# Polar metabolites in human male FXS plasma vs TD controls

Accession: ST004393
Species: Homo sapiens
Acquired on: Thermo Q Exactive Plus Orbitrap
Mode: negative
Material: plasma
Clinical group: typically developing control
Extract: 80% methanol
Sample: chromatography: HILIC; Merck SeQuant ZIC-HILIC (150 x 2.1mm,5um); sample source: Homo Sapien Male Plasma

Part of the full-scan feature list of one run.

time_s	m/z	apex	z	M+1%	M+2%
183	121.003	1.2e5	-	-	-
183	180.077	1.1e5	-	-	-
183	353.018	1.1e5	-	-	-
183	278.116	9.2e4	-	-	-
183	227.068	7.9e4	-	-	-
183	254.116	7.6e4	-	-	-
183	238.073	6.7e4	-	-	-
183	199.098	6.7e4	-	-	-
183	246.008	6.4e4	-	-	-
185	194.905	7.0e5	-	-	-
185	192.980	3.3e5	-	-	-
185	113.034	2.1e5	-	-	-
185	188.034	1.9e5	-	-	-
185	136.014	1.6e5	-	-	-
185	429.994	1.5e5	-	-	-
185	185.111	1.4e5	-	-	-
185	218.068	9.2e4	-	-	-
185	162.902	8.7e4	-	-	-
186	340.203	8.5e4	-	-	-
188	79.956	2.8e5	-	-	-
188	130.065	1.7e5	-	-	-
188	144.045	1.4e5	-	-	-
188	79.029	1.1e5	-	-	-
188	117.927	1.1e5	-	-	-
188	155.107	8.5e4	-	-	-
188	170.046	8.1e4	-	-	-
188	93.000	7.6e4	-	-	-
189	121.040	7.5e5	-	-	-
189	175.062	6.5e5	1	11	-
189	94.003	3.1e5	-	-	-
189	165.077	2.7e5	-	-	-
189	152.045	2.6e5	-	-	-
189	196.062	2.5e5	-	-	-
189	148.014	1.9e5	-	-	-
189	115.050	1.5e5	-	-	-
189	97.003	1.4e5	-	-	-
189	151.061	1.3e5	-	-	-
189	104.024	1.3e5	-	-	-
189	126.018	1.2e5	-	-	-
189	117.045	1.1e5	-	-	-
189	96.044	9.0e4	-	-	-
189	178.072	8.6e4	-	-	-
189	386.955	8.0e4	-	-	-
189	307.130	7.8e4	-	-	-
189	126.030	7.5e4	-	-	-
189	94.991	7.4e4	-	-	-
189	189.089	7.1e4	-	-	-
189	141.029	7.0e4	-	-	-
189	150.041	6.9e4	-	-	-
189	186.041	6.6e4	-	-	-
190	86.939	4.2e5	-	-	-
190	361.070	2.2e5	-	-	-
190	178.061	1.3e5	-	-	-
190	138.019	1.2e5	-	-	-
190	206.046	9.5e4	-	-	-
190	165.066	7.8e4	-	-	-
192	363.067	8.1e4	-	-	-
192	236.105	7.3e4	-	-	-
192	273.146	6.4e4	-	-	-
193	135.019	1.4e5	-	-	-
193	92.032	9.4e4	-	-	-
193	147.055	9.3e4	-	-	-
193	168.049	9.2e4	-	-	-
193	153.066	8.2e4	-	-	-
193	149.071	7.3e4	-	-	-
195	172.061	5.3e5	-	-	-
195	170.081	9.4e4	-	-	-
195	178.072	6.8e4	-	-	-
195	140.071	6.7e4	-	-	-
195	150.055	6.5e4	-	-	-
196	188.071	4.3e5	-	-	-
196	72.992	1.1e5	-	-	-
196	197.092	7.4e4	-	-	-
196	164.034	7.3e4	-	-	-
198	152.985	1.9e5	-	-	-
198	233.012	1.1e5	-	-	-
198	130.050	8.4e4	-	-	-
198	129.037	7.6e4	-	-	-
199	136.990	8.3e4	-	-	-
199	105.018	7.3e4	-	-	-
199	222.991	4.5e5	1	4	4
200	176.038	4.3e5	-	-	-
200	238.108	2.1e5	-	-	-
200	149.986	1.4e5	-	-	-
200	541.266	1.3e5	-	-	-
200	100.984	9.0e4	-	-	-
200	186.113	6.7e4	-	-	-
202	202.050	4.0e5	-	-	-
202	124.990	1.4e5	-	-	-
202	259.010	7.6e4	-	-	-
203	151.050	6.3e5	-	-	-
203	147.030	1.8e5	-	-	-
203	227.104	1.3e5	-	-	-
203	223.073	1.3e5	-	-	-
203	170.046	1.0e5	-	-	-
203	158.054	1.0e5	-	-	-
203	127.039	8.0e4	-	-	-
203	219.088	7.7e4	-	-	-
203	162.041	6.8e4	-	-	-
205	195.066	2.2e5	-	-	-
205	95.060	7.5e4	-	-	-
205	172.051	7.4e4	-	-	-
205	220.083	7.1e4	-	-	-
205	90.026	6.9e4	-	-	-
205	250.072	6.7e4	-	-	-
205	111.044	6.5e4	-	-	-
205	125.071	6.4e4	-	-	-
206	161.082	2.7e5	-	-	-
206	174.066	1.9e5	-	-	-
206	129.031	1.4e5	-	-	-
206	104.024	1.3e5	-	-	-
206	123.030	9.1e4	-	-	-
206	178.072	8.3e4	-	-	-
206	84.019	7.9e4	-	-	-
208	183.066	3.5e5	-	-	-
208	264.100	1.2e5	-	-	-
208	199.018	8.6e4	-	-	-
208	231.100	6.6e4	-	-	-
209	393.156	2.7e5	-	-	-
209	220.976	2.1e5	-	-	-
209	195.102	1.1e5	-	-	-
209	213.005	9.5e4	-	-	-
212	139.003	9.3e4	-	-	-
212	89.036	8.9e4	-	-	-
212	220.101	8.0e4	-	-	-
212	95.012	8.0e4	-	-	-
212	168.049	6.7e4	-	-	-
213	218.996	1.7e5	-	-	-
213	140.071	7.1e4	-	-	-
213	134.972	6.9e4	-	-	-
213	127.075	6.4e4	-	-	-
215	265.148	3.1e5	1	17	-
215	93.044	2.7e5	-	-	-
215	140.045	1.5e5	-	-	-
215	84.027	1.3e5	-	-	-
215	73.016	8.6e4	-	-	-
215	155.045	8.5e4	-	-	-
215	150.041	6.8e4	-	-	-
216	165.055	3.6e5	-	-	-
216	203.997	1.5e5	-	-	-
216	136.998	1.3e5	-	-	-
216	193.061	8.9e4	-	-	-
216	170.081	6.5e4	-	-	-
217	413.164	3.5e5	1	21	4
218	168.029	2.2e5	-	-	-
218	99.044	9.5e4	-	-	-
219	133.991	7.3e5	-	-	-
219	198.078	6.1e5	-	-	-
219	173.082	5.8e5	-	-	-
219	146.071	5.6e5	-	-	-
219	202.073	5.2e5	-	-	-
219	138.066	5.1e5	-	-	-
219	173.046	5.0e5	-	-	-
219	146.035	4.9e5	-	-	-
219	213.089	4.6e5	-	-	-
219	160.051	4.3e5	-	-	-
219	76.003	4.3e5	-	-	-
219	225.089	4.3e5	-	-	-
219	108.055	3.9e5	-	-	-
219	184.062	3.7e5	-	-	-
219	134.071	3.6e5	-	-	-
219	135.066	3.4e5	-	-	-
219	116.024	3.4e5	-	-	-
219	119.060	3.3e5	-	-	-
219	120.019	3.1e5	-	-	-
219	162.078	3.0e5	-	-	-
219	228.089	2.6e5	-	-	-
219	146.054	2.5e5	-	-	-
219	203.093	2.5e5	-	-	-
219	212.094	2.5e5	-	-	-
219	191.057	2.4e5	-	-	-
219	205.073	2.3e5	-	-	-
219	200.057	2.2e5	-	-	-
219	191.093	2.1e5	-	-	-
219	151.061	2.1e5	-	-	-
219	147.030	2.1e5	-	-	-
219	155.035	2.0e5	-	-	-
219	188.093	2.0e5	-	-	-
219	211.073	2.0e5	-	-	-
219	142.040	2.0e5	-	-	-
219	199.073	1.9e5	-	-	-
219	243.100	1.9e5	-	-	-
219	239.105	1.9e5	-	-	-
219	169.051	1.9e5	-	-	-
219	199.062	1.8e5	-	-	-
219	177.041	1.7e5	-	-	-
219	122.071	1.6e5	-	-	-
219	118.003	1.6e5	-	-	-
219	213.078	1.5e5	-	-	-
219	203.057	1.5e5	-	-	-
219	176.082	1.5e5	-	-	-
219	167.057	1.4e5	-	-	-
219	232.084	1.4e5	-	-	-
219	170.046	1.4e5	-	-	-
219	94.040	1.3e5	-	-	-
219	117.045	1.3e5	-	-	-
219	158.054	1.2e5	-	-	-
219	187.073	1.1e5	-	-	-
219	141.066	1.1e5	-	-	-
219	147.055	1.1e5	-	-	-
219	180.077	1.1e5	-	-	-
219	149.054	1.1e5	-	-	-
219	119.043	9.9e4	-	-	-
219	197.082	9.8e4	-	-	-
219	269.116	9.6e4	-	-	-
219	187.098	9.5e4	-	-	-
219	164.065	9.4e4	-	-	-
219	215.057	9.1e4	-	-	-
219	154.061	9.0e4	-	-	-
219	253.121	8.7e4	-	-	-
219	144.019	8.5e4	-	-	-
219	281.116	8.4e4	-	-	-
219	138.055	8.1e4	-	-	-
219	220.083	8.0e4	-	-	-
219	226.084	7.9e4	-	-	-
219	169.061	7.5e4	-	-	-
219	84.044	7.2e4	-	-	-
219	254.104	7.2e4	-	-	-
219	245.115	6.7e4	-	-	-
219	273.111	6.6e4	-	-	-
219	265.121	6.5e4	-	-	-
221	241.976	2.6e5	1	7	-
222	95.013	9.0e4	-	-	-
222	190.062	8.8e4	-	-	-
223	177.022	6.5e5	-	-	-
223	115.029	1.1e5	-	-	-
223	72.992	1.1e5	-	-	-
223	218.068	1.1e5	-	-	-
223	131.043	9.2e4	-	-	-
223	160.070	8.2e4	-	-	-
223	121.059	7.4e4	-	-	-
223	181.051	7.1e4	-	-	-
225	120.065	4.8e5	-	-	-
225	144.029	1.3e5	-	-	-
225	283.083	9.8e4	-	-	-
225	150.041	6.4e4	-	-	-
225	126.904	6.4e4	-	-	-
226	211.991	1.5e5	-	-	-
226	137.023	7.8e4	-	-	-
226	233.984	7.6e4	-	-	-
228	178.025	7.6e4	-	-	-
228	154.050	7.0e4	-	-	-
229	79.956	3.2e5	-	-	-
229	137.071	1.1e5	-	-	-
229	127.039	1.0e5	-	-	-
229	446.994	8.7e4	1	15	-
229	132.044	7.7e4	-	-	-
229	243.992	6.6e4	-	-	-
231	408.062	2.2e5	1	22	-
231	213.001	1.4e5	-	-	-
231	463.945	1.0e5	-	-	-
231	154.983	8.3e4	-	-	-
231	105.018	7.1e4	-	-	-
232	155.070	1.0e5	-	-	-
232	345.228	9.3e4	-	-	-
233	167.045	1.4e5	-	-	-
235	291.021	5.0e5	1	10	39
235	136.990	3.3e5	-	-	-
235	179.034	3.0e5	-	-	-
236	230.997	1.9e5	-	-	-
236	186.055	1.5e5	-	-	-
236	378.032	1.2e5	1	14	-
236	257.078	1.0e5	-	-	-
236	311.666	1.0e5	-	-	-
236	94.976	9.5e4	-	-	-
236	89.036	9.4e4	-	-	-
236	170.081	9.2e4	-	-	-
236	140.071	8.8e4	-	-	-
236	391.112	6.8e4	-	-	-
236	127.075	6.8e4	-	-	-
236	123.901	6.7e4	-	-	-
238	156.056	2.6e5	-	-	-
238	197.082	1.3e5	-	-	-
238	115.029	1.2e5	-	-	-
238	119.043	1.1e5	-	-	-
238	160.070	8.9e4	-	-	-
238	187.073	8.8e4	-	-	-
238	162.041	8.7e4	-	-	-
238	294.111	7.8e4	-	-	-
238	106.048	6.8e4	-	-	-
239	142.065	1.7e5	-	-	-
239	241.144	9.0e4	1	10	-
239	164.034	8.9e4	-	-	-
241	196.055	1.3e5	-	-	-
241	107.049	1.2e5	-	-	-
242	121.040	7.2e5	-	-	-
242	108.019	6.7e5	-	-	-
242	158.046	3.3e5	-	-	-
242	97.039	3.1e5	-	-	-
242	150.030	3.0e5	-	-	-
242	166.061	2.6e5	-	-	-
242	139.050	2.1e5	-	-	-
242	176.046	1.8e5	-	-	-
242	97.003	1.4e5	-	-	-
242	201.089	1.3e5	-	-	-
242	217.072	1.3e5	-	-	-
242	189.041	1.1e5	-	-	-
242	154.061	1.1e5	-	-	-
242	137.046	1.1e5	-	-	-
242	149.054	1.0e5	-	-	-
242	158.054	1.0e5	-	-	-
242	218.068	1.0e5	-	-	-
242	92.032	9.3e4	-	-	-
242	96.044	8.9e4	-	-	-
242	125.071	8.4e4	-	-	-
242	227.068	8.0e4	-	-	-
242	164.065	7.6e4	-	-	-
242	186.041	7.4e4	-	-	-
242	216.052	6.9e4	-	-	-
242	313.165	6.9e4	-	-	-
244	154.086	9.1e4	-	-	-
244	132.039	8.7e4	-	-	-
244	139.003	8.4e4	-	-	-
245	116.927	6.8e5	-	-	-
245	120.065	4.5e5	-	-	-
245	105.018	7.1e4	-	-	-
246	152.034	1.2e5	-	-	-
246	172.051	1.1e5	-	-	-
246	222.078	8.7e4	-	-	-
248	89.013	2.3e5	-	-	-
248	168.049	8.8e4	-	-	-
248	192.077	7.3e4	-	-	-
248	175.025	7.1e4	-	-	-
248	229.144	7.1e4	-	-	-
248	153.018	7.0e4	-	-	-
249	227.997	1.3e5	-	-	-
249	126.055	8.2e4	-	-	-
249	411.090	8.2e4	-	-	-
249	164.071	7.7e4	-	-	-
249	206.046	6.8e4	-	-	-
251	210.931	1.5e5	-	-	-
251	208.061	7.9e4	-	-	-
251	153.066	6.6e4	-	-	-
252	100.998	1.2e5	-	-	-
252	84.027	1.0e5	-	-	-
252	84.019	7.0e4	-	-	-
252	149.994	6.6e4	-	-	-
252	137.986	6.5e4	-	-	-
254	126.030	6.6e4	-	-	-
254	389.091	6.6e4	1	18	-
255	220.101	6.8e5	1	17	-
255	104.024	1.2e5	-	-	-
255	115.014	9.8e4	-	-	-
255	79.029	9.1e4	-	-	-
255	108.032	9.0e4	-	-	-
256	94.971	5.2e5	-	-	-
256	189.033	2.0e5	-	-	-
256	233.924	2.0e5	-	-	-
256	155.045	1.3e5	-	-	-
256	103.998	9.6e4	-	-	-
256	336.899	8.6e4	-	-	-
256	370.869	8.3e4	-	-	-
256	158.081	7.8e4	-	-	-
256	294.179	7.4e4	-	-	-
256	131.070	6.7e4	-	-	-
258	132.011	4.3e5	-	-	-
258	305.978	1.7e5	-	-	-
258	211.061	1.6e5	-	-	-
258	174.961	9.6e4	-	-	-
258	100.984	8.3e4	-	-	-
258	151.006	8.2e4	-	-	-
258	94.982	8.1e4	-	-	-
259	208.934	3.1e5	-	-	-
259	303.072	1.2e5	-	-	-
259	309.008	9.6e4	1	11	-
259	112.970	9.4e4	-	-	-
259	288.909	8.6e4	-	-	-
259	148.039	6.6e4	-	-	-
261	272.883	9.8e4	-	-	-
261	313.931	1.2e5	-	-	-
262	76.003	3.8e5	-	-	-
262	180.041	2.2e5	-	-	-
262	97.003	1.8e5	-	-	-
262	94.040	1.7e5	-	-	-
262	207.087	1.2e5	-	-	-
262	100.998	1.2e5	-	-	-
262	79.029	1.2e5	-	-	-
264	120.065	4.1e5	-	-	-
264	310.902	2.8e5	-	-	-
264	193.072	1.8e5	-	-	-
264	234.921	1.4e5	-	-	-
264	286.912	1.4e5	-	-	-
264	195.033	1.1e5	-	-	-
264	149.054	9.5e4	-	-	-
264	165.066	8.3e4	-	-	-
264	134.972	7.7e4	-	-	-
265	218.996	4.0e5	-	-	-
265	224.056	1.2e5	-	-	-
265	293.891	1.0e5	-	-	-
265	369.083	7.5e4	-	-	-
265	311.902	7.2e4	-	-	-
265	294.888	6.6e4	-	-	-
267	106.980	5.0e5	-	-	-
267	292.892	4.5e5	-	-	-
267	154.086	7.4e4	-	-	-
267	103.002	7.2e4	-	-	-
268	129.018	7.8e5	-	-	-
268	218.103	3.6e5	-	-	-
268	188.057	2.2e5	-	-	-
268	174.055	2.2e5	-	-	-
